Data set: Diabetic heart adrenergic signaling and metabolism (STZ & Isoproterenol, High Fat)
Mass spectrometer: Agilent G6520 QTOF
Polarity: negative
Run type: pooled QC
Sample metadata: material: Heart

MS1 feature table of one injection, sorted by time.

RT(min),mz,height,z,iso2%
24.30,136.928,3.8e3,-,-
24.33,366.871,9.3e2,-,-
24.35,441.857,8.3e2,-,-
24.37,603.937,9.8e2,-,-
24.40,440.853,1.1e3,-,-
24.42,260.907,1.1e3,-,-
24.47,433.276,8.5e2,-,-
24.47,330.896,8.2e2,-,-
24.48,380.889,9.2e2,-,-
24.52,318.872,8.4e2,-,-
24.55,350.845,8.3e2,-,-
24.60,283.251,1.3e3,-,-
24.62,338.880,1.3e3,-,-
24.62,299.988,8.9e2,-,-
24.65,338.974,1.4e3,2,-
24.65,352.842,1.3e3,-,-
24.65,342.469,1.2e3,-,-
24.65,293.877,1.2e3,-,-
24.65,294.875,1.2e3,-,-
24.65,251.495,1.1e3,-,-
24.66,266.076,1.9e3,-,-
24.66,114.996,1.0e3,-,-
24.68,172.515,2.4e3,-,-
24.68,206.057,2.2e3,-,-
24.68,581.975,1.8e3,1,-
24.68,78.954,1.4e3,-,-
24.68,347.479,9.5e2,-,-
24.68,312.981,8.5e2,-,-
24.70,382.084,2.7e3,-,-
24.70,677.961,1.2e3,1,-
24.70,250.044,1.1e3,-,-
24.71,290.483,4.0e3,-,-
24.71,500.001,3.5e3,1,-
24.71,346.041,3.3e3,-,-
24.71,312.486,1.9e3,-,-
24.71,504.001,1.2e3,-,-
24.71,561.998,1.0e3,-,-
24.71,261.501,1.0e3,-,-
24.71,418.061,9.1e2,-,-
24.73,338.475,2.6e3,-,-
24.73,269.505,2.5e3,2,-
24.73,506.008,1.6e3,-,-
24.73,599.986,1.6e3,1,-
24.73,231.520,1.4e3,-,-
24.73,329.469,1.0e3,2,-
24.73,311.892,8.2e2,-,-
24.73,273.495,8.1e2,-,-
24.75,299.488,2.2e3,-,-
24.75,329.473,9.2e2,-,-
24.76,377.463,8.7e2,-,-
24.76,330.895,8.3e2,-,-
24.78,274.867,1.7e3,-,-
24.80,194.902,2.0e3,-,-
24.80,370.851,1.4e3,-,-
24.85,210.921,1.7e3,-,-
24.88,311.890,9.0e2,-,-
24.90,257.912,2.0e3,-,-
24.90,366.873,9.7e2,-,-
24.91,283.250,1.7e3,-,-
24.95,330.900,9.6e2,-,-
24.96,210.918,2.0e3,-,-
24.96,338.882,1.1e3,-,-
24.96,176.035,1.0e3,-,-
24.98,397.845,8.5e2,-,-
24.98,347.025,8.2e2,-,-
25.08,311.893,1.0e3,-,-
25.16,194.912,1.5e3,-,-
25.18,330.900,9.2e2,-,-
25.25,156.937,1.5e3,-,-
25.26,338.880,1.3e3,-,-
25.28,441.998,9.0e2,-,-
25.30,366.877,8.7e2,-,-
25.34,174.945,1.9e3,-,-
25.34,1121.982,8.3e2,-,-
25.38,273.872,8.4e2,-,-
25.41,808.076,1.1e3,-,-
25.43,397.846,9.2e2,-,-
25.49,155.938,1.5e3,-,-
25.58,442.848,8.4e2,-,-
25.59,194.911,1.6e3,-,-
25.64,330.903,1.0e3,-,-
25.64,350.843,9.3e2,-,-
25.64,233.031,8.4e2,-,-
25.79,194.910,1.6e3,-,-
25.84,397.847,1.0e3,-,-
25.84,527.946,9.3e2,-,-
25.86,505.967,3.9e3,-,-
25.86,398.845,9.6e2,-,-
25.88,314.890,1.2e3,-,-
25.91,337.883,1.8e3,-,-
25.93,335.886,1.7e3,-,-
25.93,372.954,1.1e3,-,-
25.93,230.904,8.7e2,-,-
25.96,194.908,1.6e3,-,-
25.97,257.912,2.0e3,-,-
25.97,366.873,1.1e3,-,-
26.01,259.909,1.6e3,-,-
26.01,138.931,1.0e3,-,-
26.01,350.841,8.4e2,-,-
26.04,395.850,9.5e2,-,-
26.06,176.035,9.3e2,-,-
26.09,312.892,2.6e3,-,-
26.09,766.076,1.1e3,-,-
26.12,371.522,1.5e3,-,-
26.12,330.895,9.2e2,-,-
26.14,744.056,2.7e3,1,-
26.16,260.905,1.1e3,-,-
26.17,173.947,2.4e3,-,-
26.17,194.897,2.1e3,-,-
26.19,198.943,2.3e3,-,-
26.19,116.952,1.5e3,-,-
26.19,474.822,1.3e3,-,-
26.21,293.876,1.0e3,-,-
26.21,197.946,8.7e2,-,-
26.22,132.926,8.6e2,-,-
26.24,447.986,3.2e3,-,-
26.24,194.908,1.8e3,-,-
26.24,191.009,1.5e3,-,-
26.24,318.870,9.0e2,-,-
26.31,330.900,9.4e2,1,50
26.34,352.844,8.1e2,-,-
26.36,287.898,1.5e3,-,-
26.36,260.906,1.1e3,-,-
26.36,294.875,1.0e3,-,-
26.37,262.993,2.2e3,-,-
26.39,311.894,1.0e3,-,-
26.41,314.889,1.1e3,-,-
26.41,332.842,9.6e2,-,-
26.44,350.845,8.2e2,-,-
26.46,176.034,8.5e2,-,-
26.52,503.259,1.2e3,-,-
26.56,234.910,3.9e3,-,-
26.57,432.245,1.4e3,-,-
26.57,617.324,1.3e3,-,-
26.57,574.285,8.7e2,1,-
26.59,489.264,1.4e3,-,-
26.59,661.341,1.2e3,-,-
26.59,683.330,1.0e3,-,-
26.60,487.264,2.0e3,-,-
26.60,196.893,1.7e3,-,-
26.60,416.248,1.3e3,-,-
26.60,618.313,9.1e2,-,-
26.60,590.299,8.2e2,-,-
26.62,233.912,4.3e3,-,-
26.62,671.319,8.7e2,1,-
26.64,434.277,1.3e3,-,-
26.64,701.350,9.9e2,-,-
26.64,293.880,8.9e2,-,-
26.64,691.328,8.3e2,-,-
26.64,629.320,8.3e2,-,-
26.65,288.896,4.2e3,-,-
26.65,663.331,1.1e3,-,-
26.65,475.284,1.0e3,-,-
26.65,268.888,9.8e2,-,-
26.65,675.340,9.2e2,-,-
26.65,593.313,8.8e2,-,-
26.65,811.388,8.5e2,-,-
26.65,474.269,8.3e2,-,-
26.65,739.346,8.2e2,-,-
26.67,727.348,1.3e3,-,-
26.67,609.324,9.6e2,-,-
26.67,697.326,9.1e2,-,-
26.67,645.336,8.5e2,-,-
26.67,174.050,8.2e2,-,-
26.69,601.301,1.5e3,-,-
26.69,459.287,1.1e3,-,-
26.69,661.346,9.7e2,-,-
26.69,390.238,9.5e2,-,-
26.69,176.036,9.4e2,-,-
26.69,488.263,8.7e2,-,-
26.70,699.355,1.7e3,-,-
26.70,274.868,1.2e3,-,-
26.70,753.347,1.1e3,1,-
26.70,727.340,9.4e2,-,-
26.72,607.357,1.5e3,-,-
26.72,673.342,1.4e3,-,-
26.72,791.362,8.4e2,1,-
26.74,433.277,3.9e3,-,-
26.74,407.263,2.1e3,-,-
26.74,617.328,1.5e3,-,-
26.74,416.252,1.3e3,-,-
26.74,473.264,1.1e3,-,-
26.74,515.265,1.1e3,-,-
26.74,435.257,9.3e2,-,-
26.75,461.258,1.9e3,1,51
26.75,447.257,1.5e3,-,-
26.75,242.165,1.3e3,-,-
26.75,609.298,9.2e2,1,-
26.75,330.899,8.7e2,-,-
26.77,337.885,9.7e2,-,-
26.77,309.088,9.2e2,-,-
26.79,643.334,1.4e3,-,-
26.79,501.248,9.6e2,-,-
26.80,635.299,3.0e3,1,-
26.80,157.113,2.3e3,-,-
26.80,402.996,1.2e3,-,-
26.80,174.047,9.0e2,-,-
26.80,440.852,8.7e2,-,-
26.82,449.271,1.6e3,-,-
26.82,581.344,1.3e3,-,-
